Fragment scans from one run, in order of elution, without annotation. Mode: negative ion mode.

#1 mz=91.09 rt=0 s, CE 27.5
**intense** 91.01
**faint** 58.93, 70.94, 88.98

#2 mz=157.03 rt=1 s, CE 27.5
**intense** 157.05
**faint** 95.10, 97.08, 101.00, 111.05, 113.07, 129.08, 138.99

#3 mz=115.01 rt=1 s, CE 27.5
**intense** 115.02
**faint** 71.03, 96.89

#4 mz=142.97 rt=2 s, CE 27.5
**intense** 143.06
**faint** 96.90, 98.96, 125.15

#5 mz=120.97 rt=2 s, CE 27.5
**intense** 121.03
**faint** 77.01, 93.01

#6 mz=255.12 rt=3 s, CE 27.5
**intense** 236.98, 255.12
**moderate** 181.01, 210.51, 211.32, 233.00, 235.87, 238.00, 246.74
**faint** 197.04

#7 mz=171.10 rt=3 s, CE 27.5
**intense** 171.07
**moderate** 126.10, 127.13, 153.11
**faint** 98.83, 115.03, 125.22, 128.81, 143.05, 154.24

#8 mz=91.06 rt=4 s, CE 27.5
**intense** 90.97
**faint** 58.90, 70.95, 88.83

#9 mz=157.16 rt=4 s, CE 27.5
**intense** 157.06
**faint** 98.91, 111.21, 113.01, 113.98, 128.11, 137.84, 139.03

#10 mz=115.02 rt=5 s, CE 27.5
**intense** 114.97
**faint** 70.76, 86.88, 97.07

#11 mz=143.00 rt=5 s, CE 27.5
**intense** 143.04
**faint** 96.93, 98.92, 125.07

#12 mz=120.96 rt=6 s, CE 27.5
**intense** 120.87
**faint** 76.96

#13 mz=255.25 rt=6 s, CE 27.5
**intense** 236.91, 255.14
**moderate** 236.27, 238.00, 242.87, 245.97
**faint** 97.15, 210.99

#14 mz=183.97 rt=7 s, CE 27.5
**intense** 89.06, 101.09, 109.07, 138.98, 164.93
**moderate** 92.94, 112.93, 125.05, 140.06, 141.16

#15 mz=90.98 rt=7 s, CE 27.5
**intense** 91.02
**faint** 59.05, 71.00, 88.88

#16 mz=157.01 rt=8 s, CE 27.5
**intense** 157.05
**faint** 84.93, 96.13, 98.97, 111.13, 111.96, 112.93, 117.06, 138.05, 139.10

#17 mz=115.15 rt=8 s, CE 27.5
**intense** 114.96
**faint** 70.95, 96.74

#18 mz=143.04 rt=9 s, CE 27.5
**intense** 143.14
**faint** 81.05, 98.77, 114.95, 124.16, 125.14

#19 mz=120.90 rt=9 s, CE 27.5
**intense** 120.85
**faint** 77.05, 92.97, 101.08

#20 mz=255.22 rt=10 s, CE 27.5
**intense** 236.97
**moderate** 235.81, 245.07, 255.05
**faint** 149.39, 222.59, 238.04

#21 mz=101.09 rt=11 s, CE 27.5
**intense** 100.97
**faint** 56.97

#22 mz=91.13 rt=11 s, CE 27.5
**intense** 90.88
**faint** 58.94, 71.00, 88.89

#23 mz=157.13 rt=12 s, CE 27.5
**intense** 157.08
**faint** 97.96, 111.07, 112.94, 113.94, 128.96, 138.99, 140.16

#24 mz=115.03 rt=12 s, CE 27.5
**intense** 114.92
**faint** 70.89, 96.95

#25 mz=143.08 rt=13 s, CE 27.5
**intense** 142.98
**faint** 70.82, 72.30, 82.87, 86.00, 96.95, 99.03, 99.97, 112.95, 124.99

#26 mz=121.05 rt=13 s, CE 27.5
**intense** 120.93
**faint** 77.04, 93.01

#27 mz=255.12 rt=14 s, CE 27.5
**intense** 211.13, 236.95
**moderate** 178.98, 195.55, 234.06, 236.30, 238.00, 255.09
**faint** 120.91, 245.91

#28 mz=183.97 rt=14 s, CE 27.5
**intense** 139.01, 164.99
**moderate** 57.08, 88.99, 96.94, 100.95, 109.20, 125.08, 139.95, 154.97

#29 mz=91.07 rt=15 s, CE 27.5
**intense** 90.92
**faint** 58.96, 70.88, 89.00

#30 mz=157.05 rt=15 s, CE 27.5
**intense** 157.01
**faint** 94.90, 98.99, 110.94, 112.88, 116.92, 129.09, 138.98

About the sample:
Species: Rattus norvegicus
Acquired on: Thermo Q Exactive Orbitrap
Preparation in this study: Brain hemisphere flash frozen in liquid nitrogen; reversed phase ACE Excel 2 C18-PFP column (100 x 2.1 mm, 2 um); Thermo Q Exactive Orbitrap, positive and negative modes.
Material: brain tissue
Method: negative mode, reversed phase C18-PFP
Run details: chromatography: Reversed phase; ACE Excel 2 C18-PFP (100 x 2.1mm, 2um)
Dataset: Cocaine administration and withdrawal
Accession: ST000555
